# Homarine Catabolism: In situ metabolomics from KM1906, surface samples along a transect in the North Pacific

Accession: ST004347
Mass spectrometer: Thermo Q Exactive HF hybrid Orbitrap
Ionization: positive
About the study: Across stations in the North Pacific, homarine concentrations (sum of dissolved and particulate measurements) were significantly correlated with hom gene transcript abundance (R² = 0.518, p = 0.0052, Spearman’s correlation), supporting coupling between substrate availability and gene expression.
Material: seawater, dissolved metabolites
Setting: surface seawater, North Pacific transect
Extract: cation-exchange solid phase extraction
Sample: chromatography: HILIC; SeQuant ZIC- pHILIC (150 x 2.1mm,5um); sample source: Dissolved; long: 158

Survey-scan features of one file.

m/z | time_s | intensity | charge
304.900 | 899 | 3.9e4 | -
313.996 | 899 | 3.5e4 | -
261.121 | 899 | 2.6e4 | -
124.042 | 899 | 2.2e4 | -
202.934 | 899 | 1.5e4 | -
381.881 | 900 | 1.7e4 | -
143.011 | 900 | 1.6e4 | -
101.080 | 900 | 1.6e4 | -
112.095 | 900 | 1.5e4 | -
421.874 | 901 | 1.7e4 | -
170.154 | 901 | 1.7e4 | -
73.077 | 901 | 1.6e4 | -
596.879 | 902 | 1.7e4 | -
356.280 | 902 | 1.5e4 | -
478.866 | 903 | 5.1e4 | -
277.098 | 903 | 2.0e4 | -
289.249 | 903 | 1.5e4 | -
474.894 | 904 | 7.8e4 | -
335.979 | 904 | 3.2e4 | -
193.002 | 904 | 2.1e4 | -
296.918 | 904 | 1.8e4 | -
239.128 | 904 | 1.7e4 | -
600.850 | 904 | 1.5e4 | -
234.077 | 905 | 8.4e4 | -
399.891 | 905 | 6.3e4 | -
392.961 | 905 | 3.2e4 | -
473.898 | 905 | 2.5e4 | -
482.837 | 905 | 2.1e4 | -
518.902 | 905 | 1.9e4 | -
202.144 | 905 | 1.5e4 | -
556.843 | 906 | 1.7e4 | -
230.916 | 906 | 1.5e4 | -
107.967 | 907 | 1.8e4 | -
180.982 | 908 | 1.5e4 | -
279.903 | 909 | 2.0e4 | -
70.041 | 909 | 1.9e4 | -
120.056 | 910 | 3.7e4 | -
124.041 | 910 | 2.1e4 | -
73.040 | 910 | 2.0e4 | -
404.859 | 910 | 1.9e4 | -
105.070 | 910 | 1.6e4 | -
107.061 | 910 | 1.6e4 | -
97.051 | 910 | 1.5e4 | -
172.097 | 910 | 1.5e4 | -
139.988 | 911 | 2.8e4 | -
186.953 | 911 | 2.7e4 | -
384.403 | 911 | 1.7e4 | -
604.821 | 911 | 1.6e4 | -
185.154 | 911 | 1.5e4 | -
390.965 | 911 | 2.9e4 | -
479.863 | 911 | 2.8e4 | -
315.301 | 911 | 1.5e4 | -
101.108 | 913 | 1.8e4 | -
108.045 | 914 | 1.5e4 | -
208.935 | 915 | 2.5e4 | -
124.041 | 915 | 2.0e4 | -
95.019 | 915 | 2.0e4 | -
136.076 | 915 | 1.9e4 | -
88.088 | 916 | 1.6e4 | -
333.056 | 917 | 1.9e4 | -
383.877 | 917 | 1.5e4 | -
97.085 | 917 | 1.5e4 | -
303.903 | 918 | 1.5e4 | -
183.102 | 919 | 1.6e4 | -
295.973 | 920 | 1.9e4 | -
228.105 | 920 | 1.5e4 | -
207.018 | 921 | 2.2e4 | -
178.123 | 921 | 1.5e4 | -
200.968 | 922 | 1.7e4 | -
193.134 | 922 | 1.5e4 | -
227.267 | 923 | 1.6e4 | -
284.295 | 924 | 1.6e4 | -
357.099 | 924 | 1.5e4 | -
178.986 | 925 | 2.5e4 | -
265.177 | 925 | 2.3e4 | -
66.035 | 925 | 1.7e4 | -
401.888 | 926 | 5.9e4 | -
100.051 | 926 | 1.7e4 | -
480.860 | 926 | 1.6e4 | -
143.011 | 927 | 1.5e4 | -
323.910 | 928 | 1.9e4 | -
506.853 | 928 | 1.5e4 | -
100.040 | 931 | 1.7e4 | -
125.108 | 934 | 1.8e4 | -
500.891 | 935 | 2.3e4 | -
162.985 | 935 | 1.5e4 | -
241.060 | 937 | 1.8e4 | -
596.879 | 937 | 1.6e4 | -
94.046 | 937 | 1.5e4 | -
444.895 | 937 | 1.5e4 | -
113.046 | 938 | 2.1e4 | -
96.056 | 939 | 5.3e4 | -
159.022 | 939 | 2.1e4 | -
435.951 | 939 | 2.0e4 | -
86.097 | 939 | 2.0e4 | -
107.061 | 939 | 1.8e4 | -
120.081 | 939 | 1.8e4 | -
147.081 | 940 | 1.5e4 | -
108.045 | 942 | 1.8e4 | -
123.056 | 942 | 2.8e4 | -
189.114 | 942 | 1.9e4 | -
188.128 | 942 | 1.7e4 | -
170.154 | 942 | 1.6e4 | -
423.869 | 942 | 1.5e4 | -
102.128 | 943 | 5.6e4 | -
457.880 | 943 | 3.6e4 | -
105.043 | 943 | 3.5e4 | -
106.066 | 943 | 2.0e4 | -
316.189 | 943 | 1.7e4 | -
397.916 | 944 | 4.6e4 | -
102.067 | 944 | 2.1e4 | -
179.064 | 944 | 1.6e4 | -
458.914 | 944 | 1.5e4 | -
313.984 | 945 | 2.8e4 | -
175.054 | 945 | 2.3e4 | -
115.087 | 945 | 1.9e4 | -
109.065 | 945 | 1.6e4 | -
416.374 | 945 | 1.6e4 | -
656.846 | 945 | 1.5e4 | -
462.147 | 945 | 1.5e4 | -
364.867 | 945 | 1.4e4 | -
124.042 | 946 | 2.0e4 | -
158.118 | 946 | 1.6e4 | -
135.067 | 946 | 1.6e4 | -
60.058 | 947 | 3.2e4 | -
398.913 | 948 | 3.1e4 | -
420.332 | 948 | 2.1e4 | -
315.301 | 949 | 1.5e4 | -
314.147 | 950 | 1.7e4 | -
227.264 | 950 | 1.7e4 | -
136.076 | 950 | 1.5e4 | -
97.051 | 951 | 2.2e4 | -
395.920 | 952 | 5.0e4 | -
318.939 | 952 | 4.2e4 | -
77.039 | 952 | 3.9e4 | -
476.892 | 952 | 2.3e4 | -
362.929 | 952 | 2.3e4 | -
358.201 | 952 | 2.0e4 | -
117.066 | 952 | 1.9e4 | -
468.942 | 952 | 1.7e4 | -
484.871 | 952 | 1.6e4 | -
183.102 | 953 | 2.1e4 | -
212.165 | 953 | 2.0e4 | -
383.877 | 953 | 2.0e4 | -
212.212 | 953 | 1.8e4 | -
115.076 | 953 | 1.7e4 | -
249.185 | 953 | 1.5e4 | -
266.915 | 953 | 1.5e4 | -
440.906 | 954 | 2.1e4 | -
340.349 | 954 | 1.7e4 | -
224.881 | 954 | 1.5e4 | -
469.939 | 955 | 4.5e4 | -
578.868 | 956 | 2.1e4 | -
373.950 | 956 | 1.6e4 | -
444.895 | 956 | 1.5e4 | -
280.900 | 957 | 1.7e4 | -
104.107 | 957 | 1.5e4 | -
151.097 | 957 | 1.8e4 | -
73.077 | 957 | 1.6e4 | -
393.958 | 958 | 2.0e4 | -
171.102 | 958 | 1.5e4 | -
211.170 | 958 | 1.5e4 | -
369.135 | 958 | 1.5e4 | -
75.094 | 960 | 2.0e4 | -
133.097 | 961 | 4.5e4 | -
343.154 | 962 | 1.6e4 | -
185.117 | 962 | 1.5e4 | -
140.126 | 962 | 1.5e4 | -
124.042 | 963 | 1.7e4 | -
600.850 | 964 | 2.1e4 | -
206.140 | 964 | 1.9e4 | -
379.902 | 964 | 1.6e4 | -
480.861 | 964 | 1.5e4 | -
295.973 | 964 | 1.5e4 | -
127.087 | 966 | 2.2e4 | -
124.041 | 967 | 1.8e4 | -
162.985 | 967 | 1.5e4 | -
294.973 | 968 | 2.0e4 | -
522.873 | 971 | 2.1e4 | -
124.041 | 971 | 1.7e4 | -
241.060 | 972 | 1.5e4 | -
357.973 | 973 | 1.7e4 | -
63.064 | 973 | 1.6e4 | -
475.894 | 974 | 2.8e4 | -
135.067 | 976 | 1.9e4 | -
137.057 | 977 | 1.5e4 | -
240.884 | 978 | 2.4e4 | -
97.051 | 978 | 1.6e4 | -
317.943 | 978 | 1.6e4 | -
106.066 | 978 | 1.5e4 | -
162.907 | 979 | 4.4e4 | -
460.855 | 979 | 1.8e4 | -
241.004 | 979 | 1.6e4 | -
288.289 | 979 | 1.5e4 | -
158.118 | 980 | 1.6e4 | -
552.871 | 981 | 2.7e4 | -
124.041 | 981 | 2.3e4 | -
447.348 | 981 | 1.6e4 | -
124.051 | 983 | 2.3e4 | -
249.185 | 983 | 1.4e4 | -
184.889 | 985 | 4.4e4 | -
170.118 | 985 | 1.6e4 | -
105.070 | 985 | 1.5e4 | -
381.881 | 986 | 1.9e4 | -
402.885 | 987 | 3.6e4 | -
244.933 | 987 | 3.5e4 | -
125.096 | 987 | 2.4e4 | -
506.853 | 987 | 1.8e4 | -
314.147 | 987 | 1.5e4 | -
504.862 | 987 | 2.0e4 | -
128.082 | 988 | 1.8e4 | -
344.892 | 989 | 2.9e4 | -
423.869 | 989 | 1.6e4 | -
209.154 | 989 | 1.5e4 | -
470.938 | 990 | 1.9e4 | -
106.972 | 991 | 2.1e4 | -
140.959 | 993 | 4.6e4 | -
295.973 | 994 | 1.8e4 | -
143.011 | 996 | 1.6e4 | -
72.045 | 996 | 1.6e4 | -
214.180 | 996 | 1.5e4 | -
172.097 | 998 | 1.6e4 | -
268.970 | 1003 | 1.8e4 | -
379.902 | 1004 | 1.5e4 | -
121.102 | 1005 | 1.6e4 | -
209.154 | 1006 | 1.5e4 | -
462.147 | 1008 | 1.5e4 | -
261.144 | 1009 | 1.7e4 | -
108.045 | 1009 | 1.5e4 | -
179.064 | 1009 | 1.5e4 | -
122.060 | 1010 | 1.5e4 | -
416.862 | 1010 | 1.5e4 | -
421.874 | 1011 | 1.9e4 | -
230.175 | 1011 | 1.8e4 | -
604.822 | 1011 | 1.6e4 | -
112.095 | 1012 | 1.5e4 | -
129.091 | 1012 | 1.5e4 | -
333.056 | 1012 | 1.5e4 | -
104.107 | 1012 | 1.5e4 | -
227.267 | 1013 | 1.7e4 | -
356.280 | 1013 | 1.6e4 | -
151.097 | 1013 | 1.5e4 | -
418.895 | 1014 | 1.8e4 | -
256.166 | 1014 | 1.5e4 | -
136.950 | 1015 | 5.3e4 | -
321.914 | 1015 | 2.8e4 | -
484.871 | 1015 | 1.7e4 | -
115.087 | 1015 | 1.7e4 | -
226.937 | 1015 | 1.5e4 | -
186.912 | 1016 | 1.8e4 | -
275.928 | 1017 | 2.5e4 | -
124.041 | 1017 | 1.8e4 | -
502.881 | 1018 | 2.4e4 | -
122.007 | 1018 | 4.5e4 | -
274.910 | 1018 | 2.9e4 | -
84.045 | 1018 | 1.5e4 | -
582.839 | 1019 | 2.5e4 | -
379.902 | 1019 | 1.6e4 | -
124.042 | 1020 | 2.0e4 | -
178.036 | 1020 | 1.7e4 | -
213.077 | 1022 | 1.5e4 | -
77.039 | 1023 | 3.3e4 | -
252.046 | 1023 | 1.5e4 | -
113.071 | 1024 | 4.5e4 | -
374.904 | 1024 | 1.9e4 | -
217.950 | 1026 | 1.5e4 | -
240.919 | 1027 | 4.3e4 | -
378.863 | 1027 | 2.2e4 | -
346.982 | 1027 | 1.5e4 | -
172.097 | 1027 | 1.5e4 | -
195.122 | 1028 | 1.6e4 | -
242.955 | 1028 | 1.6e4 | -
166.050 | 1029 | 1.6e4 | -
86.097 | 1029 | 1.6e4 | -
203.956 | 1031 | 7.0e4 | -
418.895 | 1031 | 1.6e4 | -
279.903 | 1033 | 2.0e4 | -
266.915 | 1033 | 1.8e4 | -
604.821 | 1033 | 1.6e4 | -
596.879 | 1033 | 1.6e4 | -
130.958 | 1033 | 1.5e4 | -
96.958 | 1033 | 7.8e4 | -
382.877 | 1033 | 6.3e4 | -
297.960 | 1034 | 1.8e4 | -
146.926 | 1034 | 1.6e4 | -
356.881 | 1037 | 3.6e4 | -
351.938 | 1037 | 2.1e4 | -
239.128 | 1037 | 1.9e4 | -
156.991 | 1037 | 1.7e4 | -
274.894 | 1038 | 1.9e4 | -
476.892 | 1038 | 1.8e4 | -
265.177 | 1038 | 1.6e4 | -
164.930 | 1039 | 4.9e4 | -
423.869 | 1039 | 1.6e4 | -
296.918 | 1040 | 2.7e4 | -
208.935 | 1040 | 2.1e4 | -
124.041 | 1041 | 2.0e4 | -
208.127 | 1041 | 1.6e4 | -
77.039 | 1042 | 4.0e4 | -
78.956 | 1043 | 3.7e4 | -
220.926 | 1044 | 4.9e4 | -
250.892 | 1044 | 1.6e4 | -
214.984 | 1044 | 1.6e4 | -
315.921 | 1045 | 2.3e4 | -
314.147 | 1045 | 1.6e4 | -
77.039 | 1046 | 3.3e4 | -
202.933 | 1046 | 2.0e4 | -
383.877 | 1046 | 1.6e4 | -
268.893 | 1047 | 4.1e4 | -
212.936 | 1047 | 1.7e4 | -
300.885 | 1048 | 5.0e4 | -
142.948 | 1049 | 5.8e4 | -
186.944 | 1049 | 3.7e4 | -
250.051 | 1049 | 2.6e4 | -
308.886 | 1049 | 1.7e4 | -
164.971 | 1049 | 1.5e4 | -
84.058 | 1049 | 1.5e4 | -
218.937 | 1050 | 6.4e4 | -
193.002 | 1050 | 1.8e4 | -
338.870 | 1051 | 2.1e4 | -
280.900 | 1051 | 2.1e4 | -
129.957 | 1052 | 2.1e4 | -
93.070 | 1052 | 1.5e4 | -
234.116 | 1052 | 1.5e4 | -
140.107 | 1053 | 1.6e4 | -
171.102 | 1053 | 1.6e4 | -
422.870 | 1054 | 5.2e4 | -
120.973 | 1054 | 3.8e4 | -
375.938 | 1054 | 3.4e4 | -
242.907 | 1054 | 2.3e4 | -
211.097 | 1054 | 1.9e4 | -
416.374 | 1054 | 1.6e4 | -
294.973 | 1054 | 1.6e4 | -
207.018 | 1054 | 1.6e4 | -
186.912 | 1055 | 1.7e4 | -
200.968 | 1056 | 1.5e4 | -
300.977 | 1056 | 1.5e4 | -
71.050 | 1057 | 1.7e4 | -
435.951 | 1057 | 1.4e4 | -
230.916 | 1058 | 2.0e4 | -
107.061 | 1060 | 3.9e4 | -
277.098 | 1060 | 2.3e4 | -
333.056 | 1060 | 1.7e4 | -
84.081 | 1060 | 1.6e4 | -
143.011 | 1060 | 1.5e4 | -
97.040 | 1061 | 7.3e4 | -
96.045 | 1061 | 6.8e4 | -
85.052 | 1061 | 6.3e4 | -
96.056 | 1061 | 5.8e4 | -
120.056 | 1061 | 4.6e4 | -
137.057 | 1061 | 4.2e4 | -
123.056 | 1061 | 4.1e4 | -
159.022 | 1061 | 3.0e4 | -
106.066 | 1061 | 2.9e4 | -
113.046 | 1061 | 2.8e4 | -
97.051 | 1061 | 2.7e4 | -
120.081 | 1061 | 2.2e4 | -
334.090 | 1061 | 2.1e4 | -
93.045 | 1061 | 2.1e4 | -
119.062 | 1061 | 1.8e4 | -
127.062 | 1061 | 1.7e4 | -
105.070 | 1061 | 1.7e4 | -
452.881 | 1062 | 3.2e4 | -
144.081 | 1062 | 2.3e4 | -
108.045 | 1062 | 1.8e4 | -
69.045 | 1063 | 4.0e4 | -
70.041 | 1063 | 2.4e4 | -
356.280 | 1063 | 1.5e4 | -
344.808 | 1064 | 1.9e4 | -
544.799 | 1064 | 1.8e4 | -
662.769 | 1064 | 1.5e4 | -
213.278 | 1064 | 1.5e4 | -
480.818 | 1065 | 2.7e4 | -
640.787 | 1065 | 2.4e4 | -
367.095 | 1065 | 1.8e4 | -
198.185 | 1066 | 2.5e4 | -
140.143 | 1066 | 1.6e4 | -
209.154 | 1066 | 1.6e4 | -
142.061 | 1067 | 5.1e4 | -
381.855 | 1067 | 2.6e4 | -
84.058 | 1067 | 1.9e4 | -
75.094 | 1067 | 1.8e4 | -
517.862 | 1067 | 1.7e4 | -
182.027 | 1067 | 1.6e4 | -
568.734 | 1068 | 8.1e4 | -
803.677 | 1068 | 4.0e4 | -
366.911 | 1068 | 2.9e4 | -
325.885 | 1068 | 2.3e4 | -
302.991 | 1068 | 2.1e4 | -
522.818 | 1068 | 1.8e4 | -
84.045 | 1068 | 1.8e4 | -
385.924 | 1068 | 1.6e4 | -
173.081 | 1068 | 1.5e4 | -
781.695 | 1069 | 5.5e4 | -
77.039 | 1069 | 5.2e4 | -
357.892 | 1069 | 3.0e4 | -
286.874 | 1069 | 2.3e4 | -
261.144 | 1069 | 2.1e4 | -
86.097 | 1069 | 2.0e4 | -
830.614 | 1069 | 1.9e4 | -
